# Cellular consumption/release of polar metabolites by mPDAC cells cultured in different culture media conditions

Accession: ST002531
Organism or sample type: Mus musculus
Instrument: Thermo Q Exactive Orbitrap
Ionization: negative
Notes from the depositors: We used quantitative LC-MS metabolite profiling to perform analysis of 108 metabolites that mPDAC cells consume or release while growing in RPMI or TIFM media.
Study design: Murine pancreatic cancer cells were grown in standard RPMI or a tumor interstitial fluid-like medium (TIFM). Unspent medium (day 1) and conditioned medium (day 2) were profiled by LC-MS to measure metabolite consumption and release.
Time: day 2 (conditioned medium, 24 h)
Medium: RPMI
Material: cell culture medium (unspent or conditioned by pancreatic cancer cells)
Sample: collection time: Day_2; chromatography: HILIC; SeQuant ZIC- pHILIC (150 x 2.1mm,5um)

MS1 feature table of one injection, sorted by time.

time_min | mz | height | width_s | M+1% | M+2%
2.24 | 134.896 | 3.9e4 | 21 | - | -
2.24 | 98.940 | 2.7e4 | 6 | - | -
2.24 | 90.447 | 2.6e4 | 8 | - | -
2.26 | 249.034 | 2.2e5 | 9 | - | -
2.26 | 271.120 | 1.8e5 | 20 | - | -
2.26 | 255.126 | 9.7e4 | 15 | - | -
2.26 | 335.015 | 7.4e4 | 8 | - | -
2.26 | 313.132 | 6.7e4 | 21 | - | -
2.26 | 606.417 | 5.9e4 | 6 | - | -
2.26 | 238.110 | 5.7e4 | 5 | - | -
2.26 | 343.142 | 4.4e4 | 17 | - | -
2.26 | 315.184 | 4.4e4 | 9 | - | -
2.26 | 221.084 | 3.4e4 | 13 | - | -
2.28 | 329.163 | 1.0e5 | 9 | - | -
2.28 | 285.136 | 9.2e4 | 15 | - | -
2.28 | 283.121 | 6.9e4 | 17 | - | -
2.28 | 229.146 | 5.3e4 | 6 | - | -
2.28 | 232.615 | 3.5e4 | 5 | - | -
2.28 | 584.361 | 3.5e4 | 13 | - | -
2.28 | 109.795 | 2.6e4 | 11 | - | -
2.30 | 662.403 | 5.2e4 | 9 | - | -
2.30 | 342.289 | 3.3e4 | 8 | - | -
2.30 | 256.743 | 3.0e4 | 14 | - | -
2.32 | 148.954 | 2.0e5 | 11 | - | -
2.32 | 315.111 | 4.6e4 | 19 | - | -
2.32 | 403.023 | 3.2e4 | 7 | - | -
2.32 | 357.158 | 2.8e4 | 18 | - | -
2.32 | 98.828 | 2.2e4 | 12 | - | -
2.34 | 166.987 | 2.1e4 | 9 | - | -
2.36 | 277.020 | 2.0e5 | 9 | 21 | -
2.36 | 335.032 | 4.0e4 | 8 | - | -
2.36 | 199.009 | 3.8e4 | 12 | - | -
2.36 | 143.072 | 3.8e4 | 17 | - | -
2.36 | 98.025 | 3.8e4 | 11 | - | -
2.36 | 140.920 | 3.2e4 | 21 | - | -
2.36 | 281.105 | 3.2e4 | 17 | - | -
2.38 | 448.310 | 1.1e5 | 12 | 32 | -
2.38 | 156.068 | 7.9e4 | 12 | - | -
2.38 | 225.009 | 5.5e4 | 8 | - | -
2.38 | 427.265 | 3.6e4 | 8 | - | -
2.38 | 454.284 | 3.1e4 | 7 | - | -
2.38 | 749.603 | 3.1e4 | 6 | - | -
2.40 | 351.036 | 1.9e5 | 9 | 18 | -
2.40 | 242.178 | 7.9e4 | 8 | - | -
2.40 | 201.115 | 5.2e4 | 23 | - | -
2.40 | 565.255 | 4.7e4 | 17 | - | -
2.40 | 255.256 | 3.2e4 | 5 | - | -
2.40 | 271.157 | 3.0e4 | 7 | - | -
2.40 | 224.278 | 2.8e4 | 5 | - | -
2.42 | 287.116 | 1.2e5 | 20 | 21 | -
2.42 | 159.086 | 9.9e4 | 11 | - | -
2.42 | 154.089 | 5.4e4 | 27 | - | -
2.42 | 297.100 | 4.8e4 | 21 | - | -
2.42 | 287.152 | 4.7e4 | 12 | - | -
2.42 | 424.025 | 4.4e4 | 7 | - | -
2.42 | 101.025 | 3.5e4 | 30 | - | -
2.42 | 130.052 | 3.5e4 | 13 | - | -
2.42 | 487.277 | 3.4e4 | 7 | - | -
2.42 | 179.036 | 3.1e4 | 6 | - | -
2.42 | 345.158 | 2.9e4 | 11 | - | -
2.42 | 411.499 | 2.2e4 | 13 | - | -
2.42 | 137.988 | 2.2e4 | 18 | - | -
2.42 | 183.104 | 2.0e4 | 10 | - | -
2.44 | 129.093 | 1.3e5 | 8 | - | -
2.44 | 142.918 | 3.3e4 | 32 | - | -
2.44 | 469.731 | 2.8e4 | 19 | - | -
2.44 | 283.084 | 2.5e4 | 8 | - | -
2.44 | 298.159 | 2.3e4 | 5 | - | -
2.44 | 355.142 | 2.0e4 | 12 | - | -
2.46 | 229.110 | 1.9e5 | 8 | - | -
2.46 | 269.105 | 8.9e4 | 15 | - | -
2.46 | 315.147 | 7.9e4 | 14 | 25 | -
2.46 | 201.078 | 6.4e4 | 35 | - | -
2.46 | 227.058 | 4.3e4 | 8 | - | -
2.46 | 235.123 | 1.9e4 | 7 | - | -
2.48 | 273.136 | 1.3e5 | 8 | 14 | -
2.48 | 255.089 | 1.3e5 | 12 | - | -
2.48 | 241.110 | 1.1e5 | 10 | - | -
2.48 | 243.089 | 1.0e5 | 13 | - | -
2.48 | 239.094 | 9.3e4 | 8 | - | -
2.48 | 257.141 | 6.8e4 | 8 | - | -
2.48 | 301.132 | 6.2e4 | 20 | - | -
2.48 | 243.125 | 5.9e4 | 17 | - | -
2.48 | 197.083 | 5.6e4 | 18 | - | -
2.48 | 115.004 | 4.1e4 | 8 | - | -
2.48 | 213.115 | 3.0e4 | 8 | - | -
2.48 | 724.135 | 2.8e4 | 6 | - | -
2.48 | 292.202 | 2.8e4 | 14 | - | -
2.48 | 267.089 | 2.8e4 | 19 | - | -
2.48 | 301.123 | 2.7e4 | 10 | - | -
2.48 | 301.095 | 2.4e4 | 6 | - | -
2.48 | 313.095 | 2.3e4 | 12 | - | -
2.48 | 333.114 | 1.9e4 | 5 | - | -
2.50 | 297.137 | 1.8e5 | 8 | 18 | -
2.50 | 227.094 | 1.6e5 | 8 | - | -
2.50 | 115.077 | 1.3e5 | 8 | - | -
2.50 | 259.084 | 7.8e4 | 11 | - | -
2.50 | 199.099 | 7.3e4 | 8 | - | -
2.50 | 285.128 | 7.0e4 | 7 | - | -
2.50 | 171.104 | 5.8e4 | 8 | - | -
2.50 | 211.063 | 5.0e4 | 10 | - | -
2.50 | 211.099 | 4.6e4 | 25 | - | -
2.50 | 317.127 | 4.5e4 | 11 | - | -
2.50 | 181.088 | 4.4e4 | 7 | - | -
2.50 | 190.146 | 4.3e4 | 8 | - | -
2.50 | 149.062 | 4.2e4 | 5 | - | -
2.50 | 115.004 | 3.8e4 | 11 | - | -
2.50 | 217.110 | 3.8e4 | 17 | - | -
2.50 | 172.072 | 3.8e4 | 10 | - | -
2.50 | 159.067 | 3.6e4 | 22 | - | -
2.50 | 303.111 | 3.5e4 | 13 | - | -
2.50 | 245.141 | 3.0e4 | 12 | - | -
2.50 | 140.073 | 2.9e4 | 37 | - | -
2.50 | 169.052 | 2.8e4 | 7 | - | -
2.50 | 372.159 | 2.6e4 | 6 | - | -
2.50 | 203.094 | 2.0e4 | 7 | - | -
2.52 | 213.078 | 1.3e5 | 11 | - | -
2.52 | 225.079 | 1.1e5 | 7 | - | -
2.52 | 231.089 | 9.7e4 | 10 | - | -
2.52 | 229.073 | 7.8e4 | 8 | - | -
2.52 | 185.083 | 7.3e4 | 8 | - | -
2.52 | 271.084 | 5.0e4 | 14 | - | -
2.52 | 289.095 | 4.5e4 | 13 | - | -
2.52 | 303.147 | 4.4e4 | 8 | - | -
2.52 | 192.947 | 3.9e4 | 7 | - | -
2.52 | 144.963 | 3.6e4 | 7 | - | -
2.52 | 184.063 | 3.4e4 | 45 | - | -
2.52 | 157.088 | 3.0e4 | 13 | - | -
2.52 | 135.077 | 2.7e4 | 11 | - | -
2.52 | 167.073 | 2.6e4 | 14 | - | -
2.52 | 169.088 | 2.6e4 | 23 | - | -
2.52 | 217.073 | 2.6e4 | 28 | - | -
2.52 | 185.029 | 2.5e4 | 10 | - | -
2.52 | 233.105 | 2.2e4 | 8 | - | -
2.52 | 206.084 | 2.0e4 | 10 | - | -
2.54 | 129.062 | 8.7e4 | 11 | - | -
2.54 | 129.061 | 7.4e4 | 7 | - | -
2.54 | 259.121 | 7.4e4 | 11 | - | -
2.54 | 289.131 | 6.1e4 | 8 | - | -
2.54 | 80.966 | 5.1e4 | 16 | - | -
2.54 | 197.047 | 3.0e4 | 6 | - | -
2.54 | 553.788 | 2.9e4 | 6 | - | -
2.54 | 136.045 | 2.7e4 | 22 | - | -
2.54 | 261.100 | 2.3e4 | 6 | - | -
2.54 | 708.596 | 2.0e4 | 16 | - | -
2.56 | 199.063 | 8.0e4 | 25 | - | -
2.56 | 114.935 | 4.4e4 | 71 | - | -
2.56 | 411.093 | 3.1e4 | 37 | - | -
2.56 | 226.020 | 2.9e4 | 13 | - | -
2.56 | 129.048 | 2.5e4 | 7 | - | -
2.58 | 129.070 | 3.7e4 | 8 | - | -
2.58 | 231.053 | 3.1e4 | 7 | - | -
2.58 | 128.073 | 2.8e4 | 16 | - | -
2.58 | 164.037 | 2.0e4 | 12 | - | -
2.60 | 117.930 | 1.2e5 | 71 | - | -
2.60 | 145.050 | 5.1e4 | 10 | - | -
2.60 | 80.917 | 3.7e4 | 30 | - | -
2.60 | 81.046 | 2.5e4 | 16 | - | -
2.60 | 424.004 | 2.2e4 | 8 | - | -
2.60 | 242.105 | 2.2e4 | 36 | - | -
2.60 | 668.196 | 2.1e4 | 6 | - | -
2.60 | 167.895 | 1.9e4 | 13 | - | -
2.62 | 112.986 | 4.7e4 | 16 | - | -
2.62 | 113.000 | 2.8e4 | 41 | - | -
2.62 | 239.999 | 2.6e4 | 13 | - | -
2.62 | 203.058 | 2.3e4 | 17 | - | -
2.64 | 170.998 | 2.1e5 | 73 | - | -
2.64 | 173.959 | 1.0e5 | 36 | - | -
2.64 | 118.928 | 3.8e4 | 55 | - | -
2.64 | 155.073 | 2.8e4 | 19 | - | -
2.64 | 246.108 | 2.0e4 | 21 | - | -
2.66 | 135.046 | 5.4e4 | 16 | - | -
2.66 | 199.009 | 4.8e4 | 14 | - | -
2.66 | 310.904 | 3.5e4 | 30 | - | -
2.66 | 178.967 | 2.6e4 | 57 | - | -
2.68 | 208.936 | 1.2e5 | 37 | - | -
2.68 | 213.965 | 6.0e4 | 14 | - | -
2.68 | 146.989 | 2.6e4 | 14 | - | -
2.68 | 134.974 | 2.4e4 | 66 | - | -
2.68 | 138.020 | 2.1e4 | 17 | - | -
2.68 | 335.028 | 2.0e4 | 8 | - | -
2.70 | 245.105 | 1.3e5 | 23 | - | -
2.70 | 174.956 | 7.0e4 | 40 | - | -
2.70 | 203.004 | 3.3e4 | 12 | - | -
2.70 | 127.077 | 2.6e4 | 23 | - | -
2.70 | 245.068 | 2.3e4 | 20 | - | -
2.70 | 113.025 | 2.1e4 | 34 | - | -
2.70 | 250.038 | 1.9e4 | 16 | - | -
2.72 | 210.933 | 6.2e4 | 27 | - | -
2.72 | 187.063 | 4.4e4 | 21 | - | -
2.72 | 220.938 | 4.0e4 | 127 | - | -
2.74 | 232.926 | 1.1e5 | 35 | - | -
2.74 | 154.949 | 7.6e4 | 36 | - | -
2.74 | 159.518 | 3.4e4 | 28 | - | -
2.74 | 118.905 | 2.6e4 | 15 | - | -
2.76 | 179.013 | 5.5e4 | 13 | - | -
2.76 | 171.068 | 4.0e4 | 23 | - | -
2.76 | 164.048 | 3.9e4 | 16 | - | -
2.76 | 95.986 | 2.1e4 | 19 | - | -
2.76 | 147.031 | 2.0e4 | 43 | - | -
